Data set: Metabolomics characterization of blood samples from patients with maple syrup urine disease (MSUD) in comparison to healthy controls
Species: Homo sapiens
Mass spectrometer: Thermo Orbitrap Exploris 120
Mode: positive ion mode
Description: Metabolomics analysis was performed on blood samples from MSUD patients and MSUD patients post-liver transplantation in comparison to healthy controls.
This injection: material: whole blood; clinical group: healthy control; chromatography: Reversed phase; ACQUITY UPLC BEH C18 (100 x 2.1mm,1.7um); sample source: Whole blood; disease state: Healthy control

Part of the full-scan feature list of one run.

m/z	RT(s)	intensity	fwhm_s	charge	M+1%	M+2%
110.020	113	1.8e7	4	-	-	-
163.112	113	3.3e6	4	1	13	-
421.199	113	2.8e6	4	1	20	-
331.248	113	2.1e6	7	1	20	-
113.964	113	2.0e6	18	-	-	-
450.322	113	2.2e6	4	1	30	-
400.270	113	2.1e6	5	1	22	-
405.225	113	2.0e6	6	1	23	-
407.240	113	1.9e6	6	1	21	-
370.259	114	2.0e6	5	-	-	-
349.237	114	2.1e6	9	1	22	-
158.154	114	3.7e6	4	1	9	-
110.020	115	1.9e7	2	-	-	-
286.144	115	1.2e7	5	1	18	-
110.020	116	1.8e7	2	-	-	-
432.238	116	9.2e6	5	1	26	-
387.193	116	4.8e6	4	1	21	-
295.227	117	2.3e6	8	1	18	-
110.020	117	1.7e7	2	-	-	-
89.507	117	4.4e6	11	-	-	-
368.425	118	3.4e6	2	1	24	-
415.212	118	1.6e7	5	1	26	3
460.270	118	1.5e7	6	1	28	5
453.168	118	1.5e7	6	1	27	6
437.194	118	4.3e6	6	1	26	4
110.020	119	1.7e7	2	-	-	-
380.256	120	4.0e6	4	1	17	-
468.309	120	3.9e6	4	1	27	-
195.102	120	2.7e6	4	1	11	-
369.352	121	2.2e6	14	-	-	-
98.512	121	1.2e7	15	-	-	-
405.204	121	2.9e6	5	1	24	-
412.306	121	2.8e6	5	1	23	-
384.274	121	2.1e6	5	1	22	-
110.522	121	2.0e6	18	-	-	-
389.230	121	2.0e6	5	1	21	-
89.507	122	6.0e6	6	-	-	-
526.293	122	1.8e6	3	1	32	-
110.020	122	2.4e7	5	1	1	10
141.959	123	1.9e6	16	-	-	-
182.985	123	5.5e6	17	-	-	-
494.324	123	3.5e6	4	1	28	5
502.293	123	1.2e7	4	1	30	4
544.340	123	1.0e7	4	1	33	5
111.020	123	6.3e6	27	-	-	-
154.990	123	4.0e6	18	-	-	-
278.610	124	1.9e6	3	2	24	-
110.020	125	2.0e7	3	-	-	-
98.512	125	9.9e6	4	-	-	-
520.340	125	2.8e7	4	1	29	5
558.296	125	3.6e6	4	1	31	5
287.633	125	2.7e6	3	2	29	-
542.322	126	3.7e6	5	1	29	-
478.293	126	2.3e6	5	1	26	4
74.096	126	5.9e6	6	-	-	-
89.507	127	3.3e6	3	-	-	-
482.324	127	1.9e6	5	1	22	-
124.087	128	2.7e6	11	-	-	-
444.309	128	1.9e6	4	1	22	-
399.251	128	4.5e6	4	1	18	2
74.096	128	5.9e6	1	-	-	-
102.128	128	5.4e6	8	-	-	-
110.020	129	1.2e7	4	-	-	-
74.096	130	6.2e6	1	-	-	-
124.087	130	2.5e6	1	-	-	-
572.437	130	1.9e6	4	1	29	7
528.411	130	2.1e6	4	1	29	6
484.385	131	2.1e6	4	1	26	4
124.087	131	2.7e6	2	-	-	-
74.096	132	6.5e6	3	-	-	-
518.322	134	7.4e6	17	1	26	-
534.296	134	3.6e6	12	1	25	-
74.096	134	7.4e6	2	-	-	-
124.087	134	2.7e6	3	-	-	-
496.340	135	5.9e7	8	1	27	5
654.332	135	4.0e6	3	1	35	7
682.364	135	3.6e6	3	1	39	10
81.045	135	3.3e6	12	-	-	-
81.045	136	4.4e6	22	-	-	-
124.087	136	3.4e6	10	-	-	-
594.377	137	2.6e6	9	1	31	-
523.359	137	2.1e6	12	1	17	4
522.356	138	7.4e6	13	-	-	-
110.020	140	6.8e6	3	-	-	-
98.512	140	3.2e6	5	-	-	-
182.985	140	2.9e6	5	1	5	89
74.096	140	8.0e6	6	-	-	-
144.982	140	4.6e6	18	-	-	-
111.020	140	2.2e6	6	-	-	-
110.020	141	6.5e6	3	-	-	-
146.980	141	2.4e6	51	-	-	-
144.982	142	5.1e6	16	-	-	-
600.469	142	2.4e6	5	1	35	7
556.442	142	3.4e6	6	-	-	-
74.096	143	7.9e6	3	-	-	-
468.390	143	4.9e6	6	1	24	5
512.416	143	4.7e6	6	-	-	-
424.363	143	3.7e6	6	1	23	3
380.337	143	2.3e6	5	1	21	-
202.078	143	1.9e6	7	-	-	-
102.128	144	7.7e6	8	-	-	-
74.096	144	8.4e6	1	-	-	-
74.096	145	8.1e6	1	-	-	-
102.128	145	7.7e6	3	-	-	-
614.484	147	1.9e6	6	1	34	-
526.432	148	4.1e6	5	1	28	5
570.458	148	3.0e6	5	1	28	6
482.405	148	5.9e6	5	1	27	4
438.379	148	6.2e6	5	1	25	-
443.334	148	2.3e6	5	1	24	4
74.096	148	8.9e6	3	-	-	-
394.353	149	3.8e6	5	1	22	3
202.078	149	1.8e6	10	-	-	-
256.264	149	4.1e6	5	1	16	1
650.440	150	2.9e6	8	1	33	10
74.096	150	8.8e6	1	-	-	-
124.087	151	3.1e6	6	-	-	-
80.050	151	3.5e6	26	-	-	-
74.096	157	9.3e6	2	-	-	-
80.050	157	3.2e6	1	-	-	-
408.368	157	1.8e6	8	1	25	5
144.982	157	4.1e6	11	-	-	-
102.128	159	7.8e6	2	-	-	-
74.096	159	1.0e7	1	-	-	-
758.570	161	6.4e6	44	1	47	-
760.586	161	3.9e6	47	1	44	12
780.552	161	4.6e6	5	-	-	-
518.322	161	4.4e6	4	1	26	4
124.087	161	3.1e6	6	-	-	-
74.096	162	1.0e7	6	-	-	-
81.045	162	3.4e6	8	-	-	-
781.555	162	2.1e6	5	-	-	-
546.353	163	3.7e6	5	1	28	5
782.568	163	3.3e6	5	-	-	-
102.128	164	7.3e6	1	-	-	-
74.096	165	1.0e7	1	-	-	-
524.371	165	6.3e6	19	1	28	-
102.128	166	7.8e6	5	-	-	-
74.096	166	1.1e7	1	-	-	-
74.096	167	1.0e7	5	-	-	-
74.096	167	1.1e7	1	-	-	-
81.045	168	2.8e6	2	-	-	-
144.982	169	3.5e6	9	-	-	-
80.050	169	3.0e6	2	-	-	-
124.087	169	3.0e6	4	-	-	-
124.087	171	3.0e6	2	-	-	-
74.096	171	1.2e7	4	-	-	-
102.128	171	8.8e6	5	-	-	-
80.050	173	2.7e6	4	-	-	-
81.045	174	3.7e6	5	-	-	-
124.087	174	3.1e6	16	-	-	-
102.128	174	8.4e6	1	-	-	-
74.096	175	1.1e7	2	-	-	-
102.128	175	8.4e6	2	-	-	-
74.096	175	1.2e7	2	-	-	-
74.096	176	1.1e7	1	-	-	-
144.982	177	3.2e6	2	-	-	-
81.045	177	3.1e6	5	-	-	-
102.128	178	8.1e6	2	-	-	-
74.097	178	1.2e7	1	-	-	-
80.050	179	2.4e6	8	-	-	-
102.128	180	8.5e6	1	-	-	-
74.096	181	1.3e7	2	-	-	-
144.982	182	4.0e6	5	-	-	-
102.128	182	8.7e6	4	-	-	-
146.980	182	2.0e6	19	-	-	-
81.045	183	3.8e6	2	-	-	-
144.982	183	3.9e6	3	-	-	-
74.096	184	1.2e7	3	-	-	-
102.128	184	8.2e6	1	-	-	-
780.552	184	1.8e6	5	1	49	-
74.096	185	1.2e7	3	-	-	-
102.128	185	8.6e6	1	-	-	-
80.050	186	2.1e6	1	-	-	-
74.096	187	1.3e7	1	-	-	-
102.128	188	8.5e6	1	-	-	-
74.096	188	1.3e7	2	-	-	-
124.087	188	3.0e6	4	-	-	-
338.342	189	3.1e7	5	1	24	3
367.336	189	2.0e6	6	1	29	4
788.544	189	2.5e6	19	1	45	-
790.560	189	2.0e6	22	1	48	-
74.097	191	1.1e7	1	-	-	-
401.341	191	6.7e6	6	1	30	5
102.128	191	6.6e6	1	-	-	-
74.096	192	1.1e7	2	-	-	-
81.045	192	4.2e6	4	-	-	-
74.096	193	1.2e7	2	-	-	-
74.096	196	1.3e7	3	-	-	-
124.087	196	3.3e6	8	-	-	-
81.045	196	3.0e6	3	-	-	-
102.128	198	9.0e6	2	-	-	-
74.097	198	1.2e7	1	-	-	-
81.045	198	2.9e6	4	-	-	-
74.096	199	1.4e7	4	-	-	-
80.050	199	2.2e6	16	-	-	-
74.096	201	2.3e7	2	-	-	-
102.128	201	1.3e7	3	-	-	-
88.112	201	2.0e6	10	1	4	-
101.071	201	1.9e6	1	-	-	-
74.096	202	2.8e7	1	-	-	-
102.128	203	1.6e7	1	1	6	-
124.087	203	3.4e6	5	-	-	-
81.045	203	2.7e6	1	-	-	-
74.096	203	3.1e7	2	1	4	-
202.078	203	1.8e6	4	-	-	-
74.096	204	3.1e7	1	1	4	-
81.045	204	2.9e6	4	-	-	-
102.128	204	1.7e7	4	1	7	-
144.982	205	3.5e6	12	-	-	-
74.096	205	2.6e7	4	-	-	-
101.071	205	2.6e6	3	-	-	-
102.128	205	1.7e7	3	-	-	-
171.186	206	2.6e6	11	1	12	-
101.071	207	2.9e6	4	1	4	-
144.982	207	5.1e6	7	1	5	52
88.112	207	1.9e6	5	-	-	-
102.128	208	1.6e7	3	-	-	-
124.087	208	4.0e6	7	-	-	-
102.128	210	1.2e7	3	-	-	-
81.045	210	2.9e6	12	-	-	-
124.087	210	4.0e6	4	-	-	-
101.071	210	2.6e6	2	-	-	-
247.167	210	2.2e6	12	-	-	-
169.170	211	1.9e6	6	1	11	-
74.096	212	1.0e7	2	-	-	-
226.951	212	2.5e6	4	-	-	-
124.087	213	3.5e6	2	-	-	-
124.087	213	3.5e6	1	-	-	-
226.951	213	2.6e6	1	-	-	-
226.951	215	3.2e6	3	1	4	-
524.371	217	6.8e7	1	1	29	5
808.570	217	2.2e7	1	1	43	11
790.560	217	1.2e7	1	1	42	10
80.050	217	1.1e7	1	-	-	-
703.576	217	1.1e7	1	1	45	10
546.353	217	1.0e7	2	1	27	4
760.586	217	1.0e7	2	1	47	13
482.324	217	9.2e6	1	1	24	-
482.361	217	6.8e6	1	1	26	4
788.544	217	6.4e6	1	1	48	-
466.329	217	4.6e6	1	1	24	-
834.586	217	3.5e6	1	1	45	19
701.560	217	3.4e6	1	1	46	-
508.376	217	3.3e6	1	1	33	-
675.544	217	3.2e6	1	1	38	7
782.569	217	3.1e6	3	1	54	-
816.575	217	2.4e6	2	1	47	22
510.356	217	2.2e6	1	1	22	-
806.554	217	2.1e6	1	1	40	-
816.539	217	2.0e6	1	1	42	-
848.565	217	1.9e6	1	1	44	-
814.523	217	1.9e6	1	1	40	-
202.078	217	1.8e6	18	-	-	-
814.559	217	1.8e6	2	1	51	-
856.569	217	1.8e6	2	1	59	-
496.340	218	4.6e7	1	1	28	4
454.293	218	2.0e7	1	1	24	3
480.309	218	1.5e7	1	1	23	-
758.570	218	1.2e7	2	1	46	-
830.553	218	8.5e6	1	1	47	28
522.356	218	6.6e6	1	1	29	-
786.602	218	4.4e6	2	1	52	23
438.298	218	4.0e6	1	1	21	-
812.542	218	3.9e6	2	1	49	-
476.275	218	3.4e6	1	1	22	-
502.292	218	3.2e6	1	1	25	-
440.314	218	1.9e6	1	1	23	-
518.322	218	1.0e7	1	1	26	4
145.170	218	3.3e6	1	1	9	-
520.340	218	1.8e6	1	1	26	-
111.020	218	1.1e7	1	-	-	-
110.020	218	6.7e6	1	-	-	-
526.314	218	5.8e6	2	1	24	-
223.988	218	2.0e6	4	-	-	-
94.045	218	7.9e6	1	-	-	-
99.512	218	7.5e6	1	-	-	-
90.507	218	3.1e6	1	-	-	-
154.990	219	5.4e6	1	1	5	41
112.018	219	3.6e7	1	-	-	-
110.020	219	2.8e7	2	1	1	50
90.526	219	1.7e7	1	-	-	-
94.045	219	1.5e7	1	-	-	-
184.986	219	1.3e7	2	1	5	38
81.521	219	1.2e7	1	-	-	-
89.507	219	1.1e7	2	-	-	-
90.507	219	9.5e6	2	-	-	-
82.537	219	8.2e6	2	-	-	-
182.985	219	7.0e6	2	1	3	-
141.959	219	2.8e6	2	-	-	-
110.522	219	2.5e6	2	-	-	-
95.044	219	2.0e6	2	-	-	-
111.020	219	9.1e7	2	1	0	6
99.512	219	1.8e7	2	-	-	-
98.512	219	1.7e7	1	-	-	-
131.534	219	1.0e7	2	-	-	-
111.522	219	8.0e6	2	-	-	-
100.510	219	7.0e6	2	-	-	-
167.013	219	6.5e6	2	1	5	-
139.988	219	6.3e6	2	1	4	41
125.986	219	5.1e6	2	1	3	-
207.018	219	5.1e6	2	1	6	38
132.531	219	4.0e6	2	-	-	-
113.964	219	3.0e6	3	-	-	-
112.520	219	2.9e6	2	-	-	-
91.505	219	2.9e6	2	-	-	-
165.991	219	1.8e6	2	-	-	-
102.034	220	4.0e7	2	-	-	-
122.547	220	6.6e6	2	-	-	-
102.536	220	3.7e6	2	-	-	-
99.531	220	2.8e6	2	-	-	-
90.526	220	2.1e7	2	-	-	-
109.522	220	3.6e6	2	-	-	-
98.014	220	2.5e6	3	-	-	-
102.034	221	4.1e7	4	-	-	-
111.020	222	1.8e7	2	-	-	-
112.018	222	7.1e6	2	-	-	-
110.020	223	1.1e7	2	-	-	-
90.526	223	7.2e6	6	-	-	-
110.020	226	5.0e6	1	-	-	-
102.034	226	7.7e6	1	-	-	-
90.526	227	5.0e6	1	-	-	-
346.009	228	6.6e6	21	-	-	-
111.519	228	1.8e6	15	-	-	-
90.526	230	5.2e6	2	-	-	-
102.034	230	6.3e6	4	-	-	-
90.526	231	5.2e6	5	-	-	-
111.020	231	6.7e6	3	-	-	-
102.034	235	5.5e6	5	-	-	-
90.526	235	4.9e6	3	-	-	-
98.512	237	2.5e6	3	-	-	-
90.526	238	5.0e6	4	-	-	-
102.034	239	3.8e6	3	-	-	-
102.034	241	3.3e6	6	-	-	-
111.020	241	3.4e6	4	-	-	-
90.526	242	5.0e6	2	-	-	-
90.526	243	4.8e6	1	-	-	-
98.512	244	2.0e6	2	-	-	-
90.526	245	4.9e6	1	-	-	-
90.526	246	4.8e6	1	-	-	-
98.512	249	1.8e6	2	-	-	-
90.526	249	5.0e6	6	-	-	-
102.034	250	2.0e6	3	-	-	-
90.526	255	4.9e6	4	-	-	-
90.526	257	4.7e6	3	-	-	-
99.512	258	2.0e6	6	-	-	-
90.526	260	4.3e6	1	-	-	-
90.526	260	4.6e6	8	-	-	-
99.512	265	1.8e6	2	-	-	-
90.526	268	4.2e6	1	-	-	-
99.512	268	1.9e6	3	-	-	-
99.512	270	1.8e6	4	-	-	-
90.526	271	4.4e6	2	-	-	-
90.526	273	4.2e6	1	-	-	-
90.526	274	4.2e6	2	-	-	-
99.512	274	1.9e6	5	-	-	-
90.526	275	3.9e6	2	-	-	-
99.512	279	1.8e6	3	-	-	-
79.018	280	1.8e6	4	-	-	-
90.526	280	3.9e6	3	-	-	-
79.018	282	1.9e6	3	-	-	-
99.512	282	1.8e6	2	-	-	-
90.526	284	3.7e6	1	-	-	-
90.526	284	3.7e6	2	-	-	-
90.526	285	4.0e6	5	-	-	-
79.018	286	1.9e6	4	-	-	-
90.526	289	3.6e6	4	-	-	-
79.018	289	2.0e6	3	-	-	-
90.526	292	3.5e6	2	-	-	-
79.018	292	2.0e6	3	-	-	-
79.018	294	2.1e6	2	-	-	-
90.526	295	3.3e6	2	-	-	-
79.018	296	2.1e6	2	-	-	-
158.961	296	1.8e6	64	-	-	-
79.018	300	2.1e6	1	-	-	-
